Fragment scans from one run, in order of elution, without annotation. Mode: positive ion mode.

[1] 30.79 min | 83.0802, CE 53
# +++ (over 50%)
56.5684,72.6690

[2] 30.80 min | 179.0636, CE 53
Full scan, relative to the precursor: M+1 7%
# +++ (over 50%)
179.0641
# ++ (10 to 50%)
90.0246,92.0037,136.0216,164.0402

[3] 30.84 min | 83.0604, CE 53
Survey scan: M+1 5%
# +++ (over 50%)
69.4516,83.0608

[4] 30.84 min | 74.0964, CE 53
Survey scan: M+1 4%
# +++ (over 50%)
74.0965
# + (up to 10%)
57.0702

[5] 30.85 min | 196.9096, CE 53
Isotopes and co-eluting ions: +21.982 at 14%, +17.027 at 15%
# +++ (over 50%)
52.6966,55.4963,59.9375,78.6581,80.6479,126.3486,140.4829,155.0954,160.2363

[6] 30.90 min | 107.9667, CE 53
# +++ (over 50%)
50.7749,55.2710,57.1462,92.0026

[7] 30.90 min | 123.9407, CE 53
# +++ (over 50%)
85.9444,92.0028

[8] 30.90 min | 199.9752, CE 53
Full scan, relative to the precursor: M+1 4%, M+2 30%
# +++ (over 50%)
50.9770,56.2305,59.5862,68.3859,75.3021,87.4612,127.4919

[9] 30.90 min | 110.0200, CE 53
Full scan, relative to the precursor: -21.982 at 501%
# +++ (over 50%)
85.0981,93.9840,108.0531

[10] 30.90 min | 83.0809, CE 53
# +++ (over 50%)
56.1595,63.6333

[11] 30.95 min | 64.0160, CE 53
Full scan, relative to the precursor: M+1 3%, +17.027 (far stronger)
# +++ (over 50%)
52.1616,64.0185

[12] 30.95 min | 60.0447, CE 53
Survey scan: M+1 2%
# +++ (over 50%)
60.0811
# ++ (10 to 50%)
60.0447

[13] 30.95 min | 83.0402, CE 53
# +++ (over 50%)
63.9206,65.6880,66.5881,70.0606

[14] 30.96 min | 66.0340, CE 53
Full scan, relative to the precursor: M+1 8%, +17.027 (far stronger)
# +++ (over 50%)
66.0341
# + (up to 10%)
50.9000,58.3293

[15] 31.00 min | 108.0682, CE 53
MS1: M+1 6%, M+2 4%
# +++ (over 50%)
53.3097,70.5807,79.6393,80.6492,87.4679

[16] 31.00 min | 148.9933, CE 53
# +++ (over 50%)
61.4924,78.7542,93.3375,101.9673,133.0621

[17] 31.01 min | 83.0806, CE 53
# +++ (over 50%)
50.2918,55.7602,59.4216

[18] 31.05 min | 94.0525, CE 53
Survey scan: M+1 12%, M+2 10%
# +++ (over 50%)
52.0185,84.0768
# ++ (10 to 50%)
70.9816,80.0798

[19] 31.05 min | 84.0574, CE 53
# +++ (over 50%)
65.0478,77.7024,80.0325

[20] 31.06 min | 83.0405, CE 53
# +++ (over 50%)
71.8309,77.0726

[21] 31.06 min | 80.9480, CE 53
# +++ (over 50%)
54.0343
# ++ (10 to 50%)
53.9979

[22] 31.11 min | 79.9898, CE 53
# +++ (over 50%)
52.7393,53.0218,58.3072,68.9704

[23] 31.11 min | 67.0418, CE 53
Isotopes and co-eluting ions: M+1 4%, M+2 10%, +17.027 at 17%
# +++ (over 50%)
57.4983

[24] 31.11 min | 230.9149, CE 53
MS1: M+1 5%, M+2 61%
# +++ (over 50%)
55.9020,59.4672,62.6038,64.1647,81.6359,204.0242

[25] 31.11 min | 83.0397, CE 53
# +++ (over 50%)
55.7706,58.6676,62.0646,66.5576,77.6424

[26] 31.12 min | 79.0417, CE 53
# +++ (over 50%)
52.0186
# ++ (10 to 50%)
53.0025,79.0417
# + (up to 10%)
51.1961

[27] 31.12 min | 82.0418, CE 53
# +++ (over 50%)
53.9979,55.0375
# ++ (10 to 50%)
54.0343

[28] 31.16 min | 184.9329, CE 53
# +++ (over 50%)
83.8737,92.0044,169.0663,169.1546

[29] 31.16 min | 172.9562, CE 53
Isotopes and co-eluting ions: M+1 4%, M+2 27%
# +++ (over 50%)
51.0251,53.9712,60.0685,86.0222

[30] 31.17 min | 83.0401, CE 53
# +++ (over 50%)
54.8721,73.7137

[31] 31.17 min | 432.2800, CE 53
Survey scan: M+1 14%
# +++ (over 50%)
415.2542,432.2807
# ++ (10 to 50%)
53.9306,89.0598,92.0010,293.1863,299.0634,381.4679

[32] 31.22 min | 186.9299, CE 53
# +++ (over 50%)
62.9293,86.6990
# ++ (10 to 50%)
51.4693,69.3425,72.1948

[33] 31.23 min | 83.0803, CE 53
# +++ (over 50%)
74.0967
# ++ (10 to 50%)
56.2942,65.5686,76.1331

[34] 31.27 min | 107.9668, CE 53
# +++ (over 50%)
54.2550,54.4039,83.8350,84.0226

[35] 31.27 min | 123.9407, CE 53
# +++ (over 50%)
91.9990,92.0040

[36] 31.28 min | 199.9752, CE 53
# +++ (over 50%)
59.0493,81.9871,90.0489,96.8979,117.0332,128.0440,156.8545

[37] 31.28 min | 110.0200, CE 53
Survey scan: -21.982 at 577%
# +++ (over 50%)
69.0449,92.0008,92.0059

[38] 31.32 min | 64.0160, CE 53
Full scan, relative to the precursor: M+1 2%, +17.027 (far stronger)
# +++ (over 50%)
53.3147,55.0936,60.0282,64.0183
# ++ (10 to 50%)
56.7359

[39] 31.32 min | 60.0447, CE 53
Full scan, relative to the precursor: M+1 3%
# +++ (over 50%)
60.0447
# + (up to 10%)
51.8406,58.0477

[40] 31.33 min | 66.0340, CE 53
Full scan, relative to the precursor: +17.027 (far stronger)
# +++ (over 50%)
66.0340
# + (up to 10%)
61.3803,61.8130

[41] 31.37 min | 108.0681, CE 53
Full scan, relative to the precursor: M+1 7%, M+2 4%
# +++ (over 50%)
56.9274,58.0658,67.0414,92.0029

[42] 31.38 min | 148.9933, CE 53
# +++ (over 50%)
53.2587,59.8342,137.2502

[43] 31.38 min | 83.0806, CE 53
# +++ (over 50%)
59.6798,61.1871

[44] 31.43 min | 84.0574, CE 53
# +++ (over 50%)
52.2405,52.8227,53.4121,56.0499,62.7072

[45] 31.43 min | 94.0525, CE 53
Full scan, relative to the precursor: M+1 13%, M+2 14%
# +++ (over 50%)
52.0185,55.4316,61.1926,66.2658,68.4171

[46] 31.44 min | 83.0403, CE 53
# +++ (over 50%)
54.4521,66.9617

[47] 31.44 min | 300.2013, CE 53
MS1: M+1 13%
# +++ (over 50%)
92.0025,283.1748
# ++ (10 to 50%)
55.9347,86.0139,104.1243,203.2023

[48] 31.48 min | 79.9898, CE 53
# +++ (over 50%)
59.3293

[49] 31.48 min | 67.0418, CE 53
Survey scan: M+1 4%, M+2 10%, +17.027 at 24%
# +++ (over 50%)
53.1553

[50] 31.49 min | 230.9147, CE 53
# +++ (over 50%)
92.0047
# ++ (10 to 50%)
75.0798,132.0876,134.1459

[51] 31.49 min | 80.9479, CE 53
# +++ (over 50%)
54.0342
# ++ (10 to 50%)
53.9978

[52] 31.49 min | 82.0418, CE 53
# +++ (over 50%)
55.0376
# ++ (10 to 50%)
53.6928,68.7473,72.1245,73.1047

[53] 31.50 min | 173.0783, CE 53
# +++ (over 50%)
66.0579,92.0032,173.0780
# ++ (10 to 50%)
83.0692

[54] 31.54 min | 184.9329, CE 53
# +++ (over 50%)
81.6892,92.0011

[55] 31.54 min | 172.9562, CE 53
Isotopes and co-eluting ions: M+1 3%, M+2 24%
# +++ (over 50%)
92.0039
# ++ (10 to 50%)
55.1371,60.3444,61.9854,76.3091,95.3681,113.0444

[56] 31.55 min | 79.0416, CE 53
# +++ (over 50%)
52.0186
# ++ (10 to 50%)
72.4526
# + (up to 10%)
50.4736

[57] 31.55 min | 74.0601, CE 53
# +++ (over 50%)
57.0702
# ++ (10 to 50%)
74.0601

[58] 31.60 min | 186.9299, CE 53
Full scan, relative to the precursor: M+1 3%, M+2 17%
# +++ (over 50%)
62.9292,92.0037,106.9621
# ++ (10 to 50%)
64.0955,110.9847,117.0247

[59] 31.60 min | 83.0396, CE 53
# +++ (over 50%)
74.0966
# ++ (10 to 50%)
51.2286,51.6615,59.2236,69.8648

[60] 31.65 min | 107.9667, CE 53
# +++ (over 50%)
51.7232,51.9133,59.7448,74.7636,86.7070,92.0024

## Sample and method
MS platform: Thermo Q Exactive Orbitrap
Sample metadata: run type: blank
Dataset: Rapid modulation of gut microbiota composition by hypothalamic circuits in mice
